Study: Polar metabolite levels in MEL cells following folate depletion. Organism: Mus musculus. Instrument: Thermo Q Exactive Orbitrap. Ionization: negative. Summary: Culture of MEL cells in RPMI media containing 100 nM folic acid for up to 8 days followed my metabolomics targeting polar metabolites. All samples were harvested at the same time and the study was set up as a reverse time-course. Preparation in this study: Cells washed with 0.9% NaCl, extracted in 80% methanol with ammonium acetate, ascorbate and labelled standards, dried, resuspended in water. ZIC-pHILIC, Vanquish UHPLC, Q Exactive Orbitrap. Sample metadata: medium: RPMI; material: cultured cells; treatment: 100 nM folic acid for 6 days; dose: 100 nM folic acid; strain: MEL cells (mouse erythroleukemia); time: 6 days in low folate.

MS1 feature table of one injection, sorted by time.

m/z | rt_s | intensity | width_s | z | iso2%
507.079 | 596 | 1.1e5 | 9 | - | -
256.237 | 598 | 1.4e5 | 9 | - | -
334.127 | 601 | 4.5e5 | 9 | - | -
76.970 | 601 | 4.2e5 | 185 | - | -
175.008 | 601 | 3.7e5 | 9 | - | -
301.066 | 601 | 3.3e5 | 11 | - | -
491.130 | 601 | 3.1e5 | 14 | - | -
377.044 | 601 | 1.8e5 | 9 | - | -
510.159 | 602 | 3.6e4 | 11 | - | -
114.020 | 603 | 4.9e5 | 14 | - | -
75.009 | 603 | 3.9e5 | 50 | - | -
315.097 | 603 | 3.7e5 | 11 | - | -
278.003 | 603 | 2.9e5 | 23 | - | -
133.028 | 603 | 2.6e5 | 11 | - | -
215.005 | 603 | 1.8e5 | 25 | - | -
95.962 | 603 | 1.6e5 | 9 | - | -
130.999 | 603 | 1.6e5 | 11 | - | -
122.025 | 603 | 1.2e5 | 16 | - | -
131.979 | 603 | 1.2e5 | 9 | - | -
123.902 | 605 | 4.5e5 | 73 | - | -
98.967 | 605 | 3.9e5 | 71 | - | -
287.050 | 605 | 3.6e5 | 9 | - | -
171.007 | 605 | 3.5e5 | 11 | - | -
290.035 | 605 | 3.4e5 | 9 | - | -
166.055 | 605 | 2.9e5 | 11 | - | -
437.022 | 605 | 2.8e5 | 20 | - | -
135.971 | 605 | 2.2e5 | 69 | - | -
405.046 | 605 | 1.8e5 | 11 | - | -
169.987 | 605 | 1.6e5 | 9 | - | -
130.015 | 605 | 1.5e5 | 27 | - | -
102.020 | 605 | 1.3e5 | 16 | - | -
505.096 | 605 | 9.0e4 | 7 | - | -
175.038 | 608 | 3.8e5 | 14 | - | -
392.053 | 608 | 3.6e5 | 32 | - | -
466.004 | 608 | 3.5e5 | 16 | - | -
447.992 | 608 | 3.4e5 | 14 | - | -
200.025 | 608 | 3.0e5 | 16 | - | -
300.050 | 608 | 2.7e5 | 18 | - | -
281.249 | 608 | 2.1e5 | 55 | - | -
98.025 | 608 | 2.0e5 | 16 | - | -
265.021 | 608 | 1.9e5 | 18 | - | -
129.056 | 608 | 1.6e5 | 34 | - | -
392.065 | 608 | 1.0e5 | 16 | - | -
194.991 | 608 | 8.3e4 | 11 | - | -
211.002 | 610 | 2.6e5 | 18 | - | -
290.968 | 610 | 1.5e5 | 9 | - | -
448.006 | 610 | 1.2e5 | 9 | - | -
453.016 | 610 | 8.0e4 | 21 | - | -
259.023 | 610 | 6.6e4 | 9 | - | -
152.036 | 610 | 6.2e4 | 57 | - | -
487.102 | 612 | 4.9e5 | 14 | - | -
218.031 | 612 | 4.8e5 | 46 | - | -
125.047 | 612 | 2.1e5 | 11 | - | -
256.237 | 612 | 1.4e5 | 9 | - | -
515.234 | 612 | 4.0e4 | 16 | - | -
116.983 | 614 | 1.9e5 | 48 | - | -
804.094 | 614 | 1.9e5 | 11 | - | -
130.051 | 614 | 1.7e5 | 28 | - | -
298.071 | 614 | 1.1e5 | 9 | - | -
96.985 | 614 | 1.1e5 | 25 | - | -
162.041 | 614 | 1.0e5 | 9 | - | -
100.041 | 614 | 1.0e5 | 132 | - | -
269.249 | 614 | 1.0e5 | 9 | - | -
339.201 | 614 | 9.7e4 | 46 | - | -
156.944 | 614 | 8.7e4 | 39 | - | -
129.092 | 614 | 8.2e4 | 9 | - | -
441.181 | 614 | 8.1e4 | 9 | - | -
135.945 | 614 | 7.7e4 | 53 | - | -
168.013 | 614 | 7.3e4 | 11 | - | -
502.221 | 614 | 4.1e4 | 7 | - | -
323.030 | 617 | 3.0e5 | 14 | - | -
127.999 | 617 | 2.4e5 | 48 | - | -
234.026 | 617 | 1.8e5 | 14 | - | -
322.046 | 617 | 1.6e5 | 11 | - | -
125.900 | 617 | 1.5e5 | 16 | - | -
471.027 | 617 | 1.5e5 | 32 | - | -
241.218 | 617 | 1.3e5 | 55 | - | -
294.180 | 617 | 1.0e5 | 25 | - | -
394.064 | 617 | 9.8e4 | 21 | - | -
253.218 | 617 | 9.7e4 | 48 | - | -
409.009 | 617 | 9.6e4 | 28 | - | -
184.002 | 617 | 8.7e4 | 11 | - | -
280.104 | 617 | 7.6e4 | 11 | - | -
171.067 | 617 | 7.0e4 | 41 | - | -
393.039 | 617 | 6.0e4 | 16 | - | -
507.055 | 617 | 4.5e4 | 7 | - | -
95.980 | 619 | 4.4e5 | 55 | - | -
96.978 | 619 | 3.2e5 | 37 | - | -
243.099 | 619 | 2.2e5 | 14 | - | -
120.030 | 619 | 1.7e5 | 11 | - | -
73.030 | 619 | 1.5e5 | 21 | - | -
111.020 | 619 | 1.3e5 | 32 | - | -
644.029 | 619 | 9.7e4 | 14 | - | -
199.171 | 619 | 9.6e4 | 123 | - | -
494.049 | 619 | 8.8e4 | 9 | - | -
132.868 | 619 | 8.6e4 | 34 | - | -
501.218 | 619 | 8.4e4 | 11 | - | -
290.089 | 619 | 7.0e4 | 11 | - | -
408.033 | 619 | 6.3e4 | 9 | - | -
789.146 | 619 | 6.1e4 | 9 | - | -
91.765 | 619 | 3.0e4 | 21 | - | -
379.030 | 621 | 2.4e5 | 11 | - | -
338.990 | 621 | 2.3e5 | 9 | - | -
164.057 | 621 | 2.1e5 | 21 | - | -
425.039 | 621 | 1.5e5 | 14 | - | -
203.068 | 621 | 1.4e5 | 16 | - | -
246.969 | 621 | 1.3e5 | 14 | - | -
370.061 | 621 | 1.1e5 | 23 | - | -
157.087 | 621 | 7.0e4 | 174 | - | -
120.973 | 621 | 6.6e4 | 28 | - | -
190.973 | 621 | 6.4e4 | 9 | - | -
113.036 | 621 | 6.4e4 | 9 | - | -
172.971 | 621 | 5.8e4 | 14 | - | -
382.552 | 624 | 1.7e5 | 16 | - | -
175.038 | 624 | 1.0e5 | 18 | - | -
289.021 | 624 | 1.0e5 | 18 | - | -
866.131 | 624 | 8.9e4 | 11 | - | -
169.099 | 624 | 7.8e4 | 37 | - | -
254.698 | 624 | 7.7e4 | 9 | - | -
91.022 | 624 | 6.3e4 | 11 | - | -
426.059 | 624 | 6.1e4 | 11 | - | -
134.866 | 624 | 4.0e4 | 11 | - | -
260.089 | 626 | 2.5e5 | 14 | - | -
171.042 | 626 | 2.5e5 | 14 | - | -
103.999 | 626 | 1.5e5 | 125 | - | -
280.021 | 626 | 1.4e5 | 9 | - | -
432.560 | 626 | 1.1e5 | 16 | - | -
242.079 | 626 | 1.0e5 | 11 | - | -
410.565 | 626 | 9.6e4 | 9 | - | -
399.048 | 626 | 9.4e4 | 9 | - | -
174.965 | 626 | 9.0e4 | 21 | - | -
274.105 | 626 | 7.3e4 | 16 | - | -
127.052 | 626 | 6.2e4 | 14 | - | -
114.952 | 626 | 3.7e4 | 11 | - | -
470.031 | 626 | 3.4e4 | 9 | - | -
363.099 | 628 | 2.8e5 | 14 | 1 | -
71.014 | 628 | 2.5e5 | 28 | - | -
116.960 | 628 | 2.2e5 | 370 | - | -
175.019 | 628 | 1.9e5 | 9 | - | -
175.035 | 628 | 1.2e5 | 16 | - | -
112.012 | 628 | 9.0e4 | 30 | - | -
389.035 | 628 | 7.9e4 | 18 | - | -
127.898 | 628 | 6.3e4 | 11 | - | -
539.069 | 628 | 5.6e4 | 14 | - | -
72.970 | 628 | 4.3e4 | 35 | - | -
172.026 | 628 | 4.3e4 | 16 | - | -
505.989 | 628 | 2.6e4 | 5 | - | -
166.055 | 630 | 2.9e5 | 290 | - | -
229.084 | 630 | 2.8e5 | 14 | - | -
294.994 | 630 | 2.6e5 | 25 | - | -
149.034 | 630 | 1.8e5 | 28 | - | -
305.052 | 630 | 1.6e5 | 34 | - | -
227.202 | 630 | 1.4e5 | 224 | - | -
511.964 | 630 | 1.4e5 | 14 | 1 | 25
489.995 | 630 | 1.3e5 | 16 | - | -
217.017 | 630 | 1.1e5 | 35 | - | -
172.971 | 630 | 8.3e4 | 16 | - | -
154.948 | 630 | 7.9e4 | 30 | - | -
255.478 | 630 | 7.8e4 | 9 | - | -
335.027 | 630 | 7.0e4 | 21 | - | -
191.091 | 630 | 6.0e4 | 18 | - | -
168.013 | 630 | 5.8e4 | 23 | - | -
177.041 | 630 | 5.1e4 | 41 | - | -
498.106 | 630 | 4.0e4 | 16 | - | -
146.025 | 630 | 3.6e4 | 12 | - | -
239.017 | 633 | 4.0e5 | 14 | - | -
321.047 | 633 | 2.6e5 | 14 | - | -
295.071 | 633 | 1.2e5 | 14 | - | -
147.036 | 633 | 1.1e5 | 18 | - | -
129.024 | 633 | 8.0e4 | 12 | - | -
233.078 | 633 | 7.9e4 | 25 | - | -
293.998 | 633 | 6.4e4 | 23 | - | -
231.000 | 633 | 6.1e4 | 12 | - | -
405.045 | 633 | 5.7e4 | 9 | - | -
366.069 | 633 | 5.1e4 | 12 | - | -
174.013 | 633 | 4.9e4 | 14 | - | -
147.089 | 633 | 4.1e4 | 16 | - | -
127.040 | 633 | 4.1e4 | 12 | - | -
147.078 | 633 | 3.6e4 | 14 | - | -
441.051 | 633 | 3.3e4 | 9 | - | -
152.981 | 635 | 4.9e5 | 21 | - | -
247.031 | 635 | 2.9e5 | 14 | - | -
83.014 | 635 | 2.9e5 | 50 | - | -
191.029 | 635 | 1.8e5 | 18 | - | -
122.968 | 635 | 1.2e5 | 18 | - | -
405.030 | 635 | 1.2e5 | 16 | - | -
129.024 | 635 | 1.0e5 | 14 | - | -
246.978 | 635 | 9.1e4 | 16 | - | -
173.017 | 635 | 9.0e4 | 16 | - | -
102.028 | 635 | 8.8e4 | 25 | - | -
211.035 | 635 | 7.2e4 | 25 | - | -
168.955 | 635 | 6.4e4 | 21 | - | -
353.038 | 635 | 5.9e4 | 18 | - | -
191.108 | 635 | 5.9e4 | 28 | - | -
369.023 | 635 | 5.7e4 | 12 | - | -
192.974 | 635 | 5.3e4 | 14 | - | -
190.950 | 635 | 5.1e4 | 16 | - | -
363.039 | 635 | 4.3e4 | 9 | - | -
502.981 | 635 | 4.2e4 | 7 | - | -
128.981 | 635 | 3.0e4 | 9 | - | -
